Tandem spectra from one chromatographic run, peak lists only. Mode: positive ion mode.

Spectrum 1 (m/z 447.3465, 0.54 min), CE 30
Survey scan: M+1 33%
mz,intensity
421.7193,66
408.7933,79
360.0256,100
343.9964,77
152.1640,80
119.1165,55
103.1303,54
91.0578,69
74.0005,55
62.0699,68

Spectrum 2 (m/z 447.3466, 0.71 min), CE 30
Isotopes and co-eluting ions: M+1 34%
mz,intensity
410.3952,88
324.6620,76
304.6988,82
164.8399,71
91.0577,100
60.9906,70

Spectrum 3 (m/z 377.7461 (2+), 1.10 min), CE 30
mz,intensity
345.2373,6
324.2165,6
206.1460,7
202.1071,21
193.6400,25
193.1383,100
123.1168,21
102.0916,25
81.0704,4
62.0608,7

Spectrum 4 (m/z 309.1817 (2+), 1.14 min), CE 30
mz,intensity
416.2272,35
216.1227,54
202.1214,48
202.1071,50
177.0882,25
123.1169,71
123.0805,26
122.0546,32
120.0575,100
119.0492,28

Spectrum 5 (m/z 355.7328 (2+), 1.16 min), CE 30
mz,intensity
258.1697,17
202.1071,18
171.6269,26
171.1252,100
140.1431,13
123.1168,40
123.0804,12
119.0492,15
113.0599,16
58.0659,19

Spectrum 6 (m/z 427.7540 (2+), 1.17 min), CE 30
mz,intensity
371.2172,38
327.7012,39
324.2166,17
243.1461,30
202.1071,100
184.1330,34
143.0939,99
123.1168,90
119.0492,26
81.0704,19

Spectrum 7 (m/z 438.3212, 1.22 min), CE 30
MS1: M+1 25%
mz,intensity
438.3206,100
339.2354,19
338.2318,83
299.2045,7
298.2007,38
123.1170,5
123.0806,4
119.0494,4
97.0652,4
81.0704,3

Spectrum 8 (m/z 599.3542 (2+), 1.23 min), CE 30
mz,intensity
599.3511,19
400.2526,11
399.2481,59
298.2006,8
284.6828,9
284.1849,17
216.1227,34
202.1070,100
138.1277,14
123.1169,64

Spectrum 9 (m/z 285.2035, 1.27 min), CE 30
mz,intensity
285.2030,9
207.0985,6
178.0914,19
178.0848,4
177.0880,100
120.0525,11
119.0492,31

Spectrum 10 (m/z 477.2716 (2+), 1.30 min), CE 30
mz,intensity
570.2701,18
302.1955,19
202.1068,27
193.6400,30
193.1382,94
143.0938,44
123.1168,51
119.0492,21
105.0701,100
102.0915,52

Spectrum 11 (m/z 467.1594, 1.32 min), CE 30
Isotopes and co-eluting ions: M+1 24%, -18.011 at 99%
mz,intensity
449.1478,4
411.0958,6
395.0907,4
394.0887,21
393.0852,100
338.0261,6
337.0228,37
181.0257,6
83.0496,4
57.0707,4

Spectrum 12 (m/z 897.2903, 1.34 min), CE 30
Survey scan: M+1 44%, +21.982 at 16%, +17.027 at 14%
mz,intensity
449.1479,3
394.0889,15
393.0853,100
338.0262,4
337.0228,33

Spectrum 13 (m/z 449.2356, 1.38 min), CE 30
mz,intensity
394.0886,13
393.0853,70
338.0263,12
337.0227,100
283.1170,5
129.0545,4
120.0525,5
119.0492,43
83.0496,14
57.0707,14

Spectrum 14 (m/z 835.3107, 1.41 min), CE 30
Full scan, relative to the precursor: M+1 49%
mz,intensity
835.3102,76
716.2565,40
715.2529,100
699.2590,23
595.1952,42
579.1998,23
451.1528,64
407.1456,25
331.0949,42
119.0492,81

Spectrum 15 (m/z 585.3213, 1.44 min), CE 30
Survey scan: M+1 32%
mz,intensity
409.1743,9
283.1509,19
208.1019,8
207.0985,83
202.1073,7
195.0986,100
177.0880,30
165.0881,63
123.1168,8
119.0492,7

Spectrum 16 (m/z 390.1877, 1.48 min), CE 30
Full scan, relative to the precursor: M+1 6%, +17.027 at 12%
mz,intensity
107.0766,4
106.0733,57
105.0701,100

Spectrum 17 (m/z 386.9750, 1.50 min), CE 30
mz,intensity
106.0734,8
105.0701,100

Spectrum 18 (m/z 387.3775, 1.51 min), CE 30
mz,intensity
106.0733,10
105.0701,100

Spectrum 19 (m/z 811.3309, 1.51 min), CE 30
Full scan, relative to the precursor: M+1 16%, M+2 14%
mz,intensity
426.1603,3
425.1584,20
425.1339,6
410.1647,23
409.1613,100
285.2420,3

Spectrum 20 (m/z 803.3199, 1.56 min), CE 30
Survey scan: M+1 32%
mz,intensity
803.3205,34
684.2651,20
683.2631,40
564.2084,12
563.2053,35
512.2114,33
511.2081,100
443.1470,21
435.1578,10
391.1504,10

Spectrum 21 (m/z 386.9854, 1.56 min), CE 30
mz,intensity
106.0734,9
105.0701,100

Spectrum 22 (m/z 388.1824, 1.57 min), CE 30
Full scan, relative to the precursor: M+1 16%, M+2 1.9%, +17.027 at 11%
mz,intensity
106.0734,11
105.0701,100

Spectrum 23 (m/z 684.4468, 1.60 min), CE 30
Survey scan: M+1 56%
mz,intensity
281.2662,20
280.2629,100
262.2524,4
250.2524,7

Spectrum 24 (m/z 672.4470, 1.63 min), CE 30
mz,intensity
470.2533,4
269.2663,18
268.2629,100
238.2524,9
123.1169,7
105.0701,3

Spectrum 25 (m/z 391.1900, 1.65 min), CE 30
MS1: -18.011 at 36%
mz,intensity
107.0766,16
106.0733,64
105.0701,100

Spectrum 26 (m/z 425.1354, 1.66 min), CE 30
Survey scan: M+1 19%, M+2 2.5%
mz,intensity
425.1339,100
380.7455,4
366.9872,5
270.2788,5
252.2680,21
245.7765,4
115.0900,4
93.8782,4
56.0066,3

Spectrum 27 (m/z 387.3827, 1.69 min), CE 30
mz,intensity
106.0734,9
105.0701,100

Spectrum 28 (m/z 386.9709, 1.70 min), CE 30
mz,intensity
106.0734,9
105.0701,100

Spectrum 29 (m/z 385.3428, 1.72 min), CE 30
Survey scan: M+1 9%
mz,intensity
105.0701,100

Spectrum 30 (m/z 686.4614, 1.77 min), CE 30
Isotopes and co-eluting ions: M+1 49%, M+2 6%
mz,intensity
283.2818,19
282.2784,100
264.2680,4
252.2680,8

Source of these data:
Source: Cricetulus griseus
Acquired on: Thermo Q Exactive Orbitrap
Material: Golgi membrane from CHO cells
Extract: acidified chloroform/methanol (1:2)
This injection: chromatography: Reversed phase; ACQUITY BEH C8 column (2.1 × 100 mm, 1.7 µm); Golgi membrane sample
Data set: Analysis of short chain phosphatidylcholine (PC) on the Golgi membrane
